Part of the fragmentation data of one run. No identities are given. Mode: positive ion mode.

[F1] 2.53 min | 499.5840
{"data": [[82.902, 14], [101.978, 12], [102.048, 13], [112.047, 33], [129.092, 11], [136.061, 28], [138.051, 14], [144.996, 15], [152.054, 100], [159.074, 15], [178.064, 18], [186.079, 11], [188.077, 15], [194.053, 12], [202.045, 11], [205.094, 12], [217.115, 53], [249.049, 12], [279.062, 27], [299.166, 12], [301.785, 16], [310.087, 17], [328.150, 24], [329.051, 11], [357.172, 11], [379.143, 12], [390.856, 13], [397.236, 14], [400.197, 11], [410.164, 13], [440.096, 13], [444.092, 14], [465.061, 16], [480.978, 11], [483.078, 12], [490.666, 13]]}

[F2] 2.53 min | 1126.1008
{"data": [[91.046, 9], [101.878, 10], [126.988, 9], [144.080, 6], [146.057, 25], [147.059, 11], [159.094, 11], [170.081, 9], [187.894, 8], [188.067, 82], [189.070, 10], [205.094, 100], [206.096, 21], [207.099, 9], [244.074, 10], [249.056, 12], [270.189, 12], [281.048, 7], [291.053, 10], [409.182, 7], [667.113, 10], [675.208, 7], [706.603, 14], [708.178, 9], [809.314, 10], [849.598, 9], [852.637, 8], [893.110, 7], [919.174, 7], [921.104, 7], [922.010, 16], [922.992, 15], [946.353, 10], [946.573, 10], [1013.580, 12], [1122.021, 8]]}

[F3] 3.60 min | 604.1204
{"data": [[120.076, 100], [130.046, 15], [133.084, 13], [135.058, 12], [135.119, 14], [158.090, 14], [166.087, 13], [180.986, 13], [185.020, 12], [187.159, 15], [191.965, 12], [207.060, 17], [209.105, 13], [215.144, 14], [219.952, 15], [221.079, 18], [230.075, 15], [230.105, 13], [266.151, 12], [272.154, 13], [279.171, 12], [287.135, 15], [304.151, 14], [311.184, 14], [333.094, 15], [357.060, 15], [361.237, 14], [384.207, 13], [395.159, 13], [441.201, 13], [454.253, 12], [455.083, 14], [457.274, 13], [460.246, 13], [486.277, 13], [499.072, 23]]}

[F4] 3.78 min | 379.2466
{"data": [[95.040, 12], [107.042, 13], [117.056, 13], [118.086, 12], [120.076, 11], [124.073, 15], [136.932, 12], [137.029, 12], [142.990, 12], [156.134, 34], [156.156, 13], [160.990, 11], [165.099, 16], [175.122, 12], [177.113, 13], [183.147, 100], [185.160, 16], [199.103, 17], [201.994, 12], [215.022, 13], [219.025, 12], [226.112, 12], [229.045, 15], [232.073, 16], [233.082, 13], [233.158, 12], [258.044, 12], [261.116, 11], [262.154, 11], [265.947, 11], [269.104, 13], [285.172, 13], [293.207, 13], [301.081, 12], [314.204, 12], [333.163, 13]]}

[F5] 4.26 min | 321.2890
{"data": [[77.032, 7], [99.042, 9], [102.084, 8], [103.049, 10], [121.060, 9], [123.113, 10], [126.049, 9], [143.082, 10], [145.045, 15], [156.087, 8], [158.075, 10], [159.056, 9], [160.069, 10], [175.103, 7], [183.959, 9], [189.117, 8], [202.102, 12], [205.069, 8], [205.989, 9], [213.122, 12], [214.142, 10], [216.121, 7], [217.156, 19], [222.083, 10], [227.142, 7], [228.123, 13], [229.084, 10], [233.189, 100], [234.196, 28], [235.192, 11], [243.106, 9], [256.129, 8], [263.111, 8], [277.145, 7], [278.225, 7], [288.191, 8]]}

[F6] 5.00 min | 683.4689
{"data": [[104.914, 12], [128.111, 9], [151.005, 12], [155.117, 9], [195.057, 9], [216.134, 11], [231.087, 12], [263.124, 10], [268.078, 9], [290.968, 9], [300.719, 10], [302.940, 10], [311.100, 10], [328.035, 13], [351.213, 9], [353.231, 100], [353.276, 16], [353.303, 9], [354.229, 49], [359.106, 15], [364.119, 9], [369.185, 13], [375.200, 12], [415.006, 11], [431.007, 9], [503.189, 9], [509.181, 12], [527.213, 11], [547.310, 11], [549.088, 9], [591.027, 11], [592.221, 11], [599.933, 15], [601.960, 9], [640.350, 11], [681.255, 12]]}

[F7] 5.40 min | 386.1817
{"data": [[217.156, 14], [233.188, 100], [234.192, 24]]}

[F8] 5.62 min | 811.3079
{"data": [[168.886, 7], [175.001, 6], [184.073, 7], [204.082, 7], [210.046, 8], [260.124, 6], [277.960, 6], [287.045, 6], [291.016, 5], [302.998, 7], [328.817, 6], [372.043, 6], [400.198, 6], [409.159, 14], [419.187, 7], [422.127, 8], [425.136, 100], [426.138, 31], [427.142, 9], [469.892, 6], [501.469, 5], [524.355, 6], [524.733, 6], [532.090, 8], [564.968, 6], [587.307, 7], [587.735, 6], [601.950, 7], [604.068, 6], [625.200, 6], [625.816, 6], [661.933, 8], [664.989, 8], [676.289, 6], [741.302, 6], [743.810, 8]]}

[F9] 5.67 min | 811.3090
{"data": [[120.981, 4], [409.158, 9], [412.943, 4], [424.229, 5], [424.372, 4], [425.136, 100], [425.249, 6], [426.139, 38], [427.134, 11], [428.140, 5]]}

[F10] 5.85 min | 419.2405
{"data": [[113.088, 9], [118.078, 5], [119.048, 4], [119.895, 5], [120.139, 9], [121.067, 10], [128.104, 11], [142.943, 8], [149.017, 12], [158.921, 8], [193.154, 7], [202.164, 7], [205.188, 6], [211.087, 10], [211.108, 5], [217.020, 5], [223.098, 7], [234.100, 8], [245.966, 5], [252.083, 7], [266.927, 7], [270.135, 5], [270.704, 5], [299.204, 6], [304.190, 6], [313.197, 5], [314.052, 4], [319.124, 6], [319.192, 8], [335.213, 6], [337.204, 7], [367.182, 7], [381.186, 7], [395.068, 8], [401.945, 5], [419.239, 100]]}

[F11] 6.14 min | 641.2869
{"data": [[89.056, 9], [119.081, 10], [119.104, 9], [133.085, 9], [160.035, 9], [166.033, 8], [175.043, 16], [189.947, 8], [227.103, 9], [227.178, 11], [228.268, 8], [230.138, 13], [231.126, 9], [233.074, 35], [236.083, 15], [294.123, 8], [299.965, 9], [300.111, 59], [301.114, 10], [312.125, 7], [367.146, 100], [367.651, 20], [368.152, 15], [369.135, 8], [418.817, 12], [434.185, 42], [434.221, 13], [434.683, 33], [435.183, 13], [435.683, 15], [437.197, 30], [438.204, 13], [471.164, 8], [499.163, 9], [556.200, 8], [604.376, 8]]}

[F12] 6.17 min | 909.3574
{"data": [[86.090, 5], [140.062, 6], [184.065, 13], [239.097, 5], [281.131, 6], [341.311, 5], [437.193, 100], [438.196, 20], [439.243, 6], [440.213, 7], [472.164, 6], [481.324, 5], [489.145, 6], [490.137, 5], [491.130, 11], [491.314, 7], [493.294, 8], [493.344, 11], [494.275, 5], [494.331, 6], [494.819, 6], [495.155, 11], [496.154, 6], [496.204, 6], [497.136, 11], [497.209, 5], [498.256, 6], [499.166, 18], [499.246, 6], [500.180, 6], [503.113, 6], [510.143, 5], [511.113, 6], [556.088, 6], [648.232, 8], [859.507, 5]]}

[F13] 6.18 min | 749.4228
{"data": [[117.996, 4], [119.082, 14], [151.013, 4], [184.083, 4], [188.926, 4], [249.966, 4], [265.273, 4], [271.126, 4], [281.134, 5], [333.206, 4], [335.126, 4], [336.250, 5], [337.229, 6], [357.650, 5], [386.143, 4], [415.209, 9], [415.247, 7], [437.193, 100], [438.193, 31], [439.206, 5]]}

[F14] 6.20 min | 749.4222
{"data": [[119.080, 8], [284.062, 4], [335.179, 4], [335.219, 11], [337.227, 9], [357.207, 5], [359.253, 5], [361.211, 4], [385.295, 4], [415.209, 7], [419.721, 5], [437.193, 100], [438.198, 29], [439.204, 6], [456.221, 4], [488.265, 4], [539.258, 5], [573.139, 4], [606.578, 4], [631.348, 4], [633.017, 4], [655.957, 5]]}

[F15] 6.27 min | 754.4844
{"data": [[86.118, 5], [184.072, 5], [199.050, 7], [227.007, 6], [229.043, 4], [241.108, 5], [287.958, 5], [306.041, 4], [335.215, 5], [337.094, 4], [337.229, 6], [338.065, 4], [358.195, 4], [365.155, 5], [385.241, 4], [398.176, 5], [402.802, 4], [415.156, 4], [415.184, 4], [430.207, 5], [433.180, 4], [437.192, 100], [438.159, 5], [438.197, 14], [438.263, 5], [439.199, 11], [440.217, 6], [440.824, 5], [455.309, 4], [467.233, 4], [485.081, 5], [515.851, 4], [525.061, 5], [529.123, 5], [712.125, 5], [751.588, 5]]}

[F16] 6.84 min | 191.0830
{"data": [[91.048, 16], [107.042, 9], [110.035, 12], [130.060, 10], [136.035, 12], [144.047, 5], [149.079, 5], [164.092, 14], [165.068, 25], [168.051, 17], [172.953, 9], [175.109, 11], [176.054, 6], [187.048, 8], [189.069, 100]]}

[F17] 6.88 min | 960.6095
{"data": [[155.011, 8], [184.073, 6], [190.948, 6], [216.061, 6], [254.103, 7], [265.270, 8], [302.030, 7], [308.291, 12], [313.102, 7], [339.291, 34], [340.289, 15], [419.270, 7], [455.207, 6], [462.299, 24], [463.306, 17], [467.946, 7], [468.152, 7], [479.310, 7], [479.341, 6], [480.308, 100], [481.312, 24], [482.356, 28], [483.351, 18], [501.317, 9], [522.363, 6], [523.363, 6], [524.273, 9], [544.322, 6], [551.004, 7], [561.342, 6], [630.329, 6], [655.214, 6], [829.515, 6], [873.438, 6], [913.608, 6], [956.741, 7]]}

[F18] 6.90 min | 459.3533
{"data": [[102.068, 7], [135.119, 6], [140.059, 9], [151.088, 6], [159.076, 7], [173.130, 9], [175.150, 8], [183.043, 7], [189.117, 9], [190.122, 7], [202.107, 9], [205.108, 8], [209.136, 9], [247.142, 9], [249.146, 7], [252.167, 9], [267.137, 5], [270.096, 5], [281.121, 17], [321.197, 9], [328.982, 7], [331.044, 10], [340.232, 6], [346.205, 6], [356.215, 5], [369.234, 7], [376.234, 6], [379.352, 7], [384.281, 8], [400.133, 6], [401.263, 6], [409.178, 7], [416.343, 8], [417.232, 9], [419.252, 6], [459.352, 100]]}

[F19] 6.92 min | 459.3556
{"data": [[97.983, 9], [105.056, 12], [112.103, 11], [119.045, 8], [119.080, 11], [127.038, 11], [147.052, 10], [163.110, 9], [176.994, 15], [190.961, 8], [193.125, 11], [201.094, 8], [209.073, 10], [210.963, 9], [212.091, 9], [215.025, 8], [225.984, 8], [236.200, 11], [239.179, 10], [269.100, 10], [295.205, 9], [302.089, 8], [309.157, 9], [313.214, 11], [340.162, 8], [340.280, 7], [350.226, 10], [354.203, 14], [389.654, 8], [398.314, 9], [402.001, 8], [417.234, 15], [420.193, 8], [457.153, 12], [457.257, 7], [459.354, 100]]}

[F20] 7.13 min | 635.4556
{"data": [[130.987, 9], [143.097, 12], [162.046, 10], [181.048, 11], [193.132, 10], [204.085, 10], [212.137, 12], [221.246, 11], [242.279, 11], [268.293, 11], [294.236, 11], [315.184, 11], [316.230, 10], [321.237, 23], [326.187, 10], [335.126, 11], [335.190, 11], [335.220, 39], [336.224, 11], [337.205, 33], [337.272, 10], [338.210, 12], [339.189, 48], [340.194, 20], [341.203, 19], [342.216, 13], [342.311, 10], [343.220, 22], [352.190, 11], [355.215, 100], [356.221, 26], [357.214, 10], [371.197, 11], [373.229, 15], [375.237, 10], [574.039, 10]]}

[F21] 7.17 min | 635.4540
{"data": [[134.085, 11], [175.146, 7], [182.020, 8], [184.066, 9], [191.110, 8], [199.145, 9], [240.728, 9], [243.143, 7], [264.257, 11], [305.165, 7], [306.173, 9], [320.155, 8], [320.199, 9], [323.221, 8], [334.221, 11], [335.223, 20], [337.204, 41], [338.202, 17], [338.661, 7], [339.191, 41], [340.190, 14], [341.201, 10], [343.221, 27], [343.260, 8], [355.169, 9], [355.214, 100], [356.220, 14], [370.186, 9], [373.232, 7], [380.972, 8], [449.339, 9], [466.322, 9], [524.237, 8], [573.329, 8], [632.396, 8], [635.457, 8]]}

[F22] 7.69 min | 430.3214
{"data": [[93.064, 22], [121.053, 14], [127.044, 21], [130.085, 21], [131.048, 26], [141.089, 17], [141.851, 14], [146.005, 19], [161.015, 17], [176.083, 14], [184.072, 15], [204.178, 21], [216.049, 20], [242.186, 15], [259.061, 15], [265.221, 18], [265.269, 14], [271.243, 16], [283.278, 24], [294.170, 14], [299.193, 19], [300.219, 21], [315.159, 20], [319.237, 18], [328.895, 20], [339.213, 14], [339.244, 35], [351.201, 16], [351.280, 20], [355.206, 14], [357.225, 14], [393.233, 20], [398.358, 17], [411.313, 22], [421.404, 15], [430.324, 100]]}

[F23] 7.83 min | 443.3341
{"data": [[80.043, 7], [113.092, 6], [118.084, 8], [130.058, 8], [130.076, 8], [133.091, 6], [135.112, 7], [136.075, 8], [137.069, 7], [149.094, 6], [151.125, 6], [165.076, 6], [173.123, 8], [181.116, 13], [182.123, 6], [182.981, 6], [183.129, 6], [184.075, 9], [188.103, 6], [189.196, 6], [197.184, 6], [209.134, 8], [210.089, 8], [217.102, 7], [229.142, 7], [237.108, 6], [259.980, 6], [279.231, 6], [293.047, 7], [298.280, 10], [321.322, 8], [340.314, 10], [341.113, 8], [355.214, 6], [431.890, 8], [443.331, 100]]}

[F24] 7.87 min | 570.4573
{"data": [[83.077, 12], [85.095, 15], [87.035, 12], [89.053, 55], [90.058, 14], [104.099, 13], [117.085, 12], [120.084, 15], [131.062, 12], [132.987, 12], [133.081, 100], [170.040, 13], [177.087, 15], [177.108, 80], [179.116, 12], [194.145, 14], [203.013, 12], [205.091, 13], [217.903, 14], [264.270, 14], [265.169, 18], [267.079, 12], [272.151, 12], [280.156, 12], [290.209, 12], [301.136, 14], [305.245, 12], [307.189, 12], [335.123, 13], [367.216, 14], [371.226, 44], [371.305, 12], [372.231, 33], [376.251, 18], [512.290, 12], [528.322, 14]]}

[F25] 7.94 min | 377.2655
{"data": [[47.040, 21], [80.942, 24], [93.066, 19], [95.081, 26], [109.094, 19], [111.880, 23], [118.078, 24], [120.012, 18], [121.097, 29], [127.056, 22], [144.083, 18], [144.953, 18], [157.024, 19], [178.184, 19], [181.097, 19], [182.082, 100], [184.071, 21], [194.094, 51], [195.087, 24], [196.116, 20], [209.105, 22], [215.179, 21], [237.105, 25], [237.139, 22], [247.170, 20], [264.141, 25], [267.209, 22], [274.228, 20], [316.226, 21], [323.171, 24], [338.171, 22], [343.225, 30], [344.218, 19], [352.052, 21], [361.279, 20], [377.261, 23]]}

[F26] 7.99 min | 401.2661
{"data": [[93.064, 10], [99.037, 9], [113.014, 10], [116.099, 11], [122.095, 8], [136.925, 9], [142.069, 10], [161.096, 12], [161.124, 10], [162.137, 14], [171.011, 8], [180.030, 12], [184.073, 38], [185.085, 9], [186.071, 11], [228.138, 12], [235.175, 11], [252.070, 13], [254.276, 11], [264.265, 18], [278.139, 12], [290.253, 11], [292.255, 9], [298.132, 9], [307.182, 10], [308.333, 12], [340.981, 11], [343.209, 8], [350.383, 10], [362.160, 9], [366.412, 28], [367.411, 9], [368.276, 15], [399.236, 10], [399.307, 100], [399.367, 17]]}

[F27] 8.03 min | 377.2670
{"data": [[49.059, 29], [70.026, 30], [91.048, 22], [107.077, 28], [117.067, 34], [128.947, 30], [129.066, 64], [130.069, 28], [143.080, 100], [144.082, 28], [149.130, 36], [150.008, 29], [158.107, 23], [169.071, 29], [171.113, 32], [178.171, 28], [182.082, 62], [183.081, 24], [185.096, 28], [185.128, 28], [189.086, 22], [195.086, 73], [196.100, 29], [199.106, 24], [204.113, 32], [209.102, 45], [220.130, 26], [232.076, 22], [233.089, 21], [257.110, 26], [265.111, 22], [266.060, 27], [269.228, 21], [288.235, 28], [342.212, 26], [359.167, 24]]}

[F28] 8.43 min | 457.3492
{"data": [[95.084, 9], [115.047, 7], [120.008, 6], [135.040, 8], [140.166, 6], [145.075, 7], [147.079, 6], [153.091, 8], [158.092, 8], [159.076, 7], [170.089, 6], [179.063, 6], [181.037, 8], [185.031, 5], [189.041, 7], [193.113, 8], [201.072, 7], [211.119, 8], [234.149, 7], [249.125, 7], [258.112, 6], [259.240, 7], [261.144, 8], [354.256, 7], [368.856, 6], [372.366, 6], [378.312, 9], [380.154, 7], [380.328, 6], [384.369, 8], [391.237, 7], [394.342, 9], [438.338, 10], [439.340, 21], [442.180, 6], [457.350, 100]]}

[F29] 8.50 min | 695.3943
{"data": [[133.079, 16], [146.097, 8], [146.869, 9], [184.070, 15], [186.011, 7], [195.118, 9], [243.149, 8], [256.158, 7], [271.202, 8], [274.192, 7], [275.138, 8], [291.097, 7], [303.116, 8], [315.192, 9], [317.957, 8], [324.108, 8], [339.258, 7], [354.249, 8], [357.241, 8], [359.159, 9], [375.283, 7], [413.265, 8], [415.172, 7], [436.331, 7], [491.508, 8], [491.759, 9], [507.300, 7], [522.309, 9], [545.276, 7], [551.500, 7], [570.392, 10], [643.605, 10], [655.067, 8], [655.485, 7], [691.526, 7], [695.390, 100]]}

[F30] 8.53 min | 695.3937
{"data": [[59.065, 4], [108.115, 6], [140.993, 4], [156.992, 6], [158.984, 5], [172.992, 6], [179.037, 4], [184.070, 7], [187.146, 5], [224.180, 4], [282.804, 6], [293.078, 4], [307.214, 5], [311.108, 8], [311.304, 4], [313.680, 6], [329.127, 4], [331.161, 5], [333.142, 5], [337.170, 12], [337.199, 5], [347.665, 4], [348.191, 5], [353.254, 4], [353.286, 5], [364.273, 4], [378.254, 4], [420.234, 5], [463.276, 4], [489.246, 5], [534.340, 4], [534.510, 4], [635.379, 7], [640.412, 5], [693.404, 4], [695.396, 100]]}

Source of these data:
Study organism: Homo sapiens
Acquired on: maXis
Preparation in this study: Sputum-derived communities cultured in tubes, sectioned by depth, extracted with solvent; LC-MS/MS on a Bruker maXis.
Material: sputum culture section
Treatment: untreated
Title: 3D WinCF Tubes
Tags: cystic fibrosis
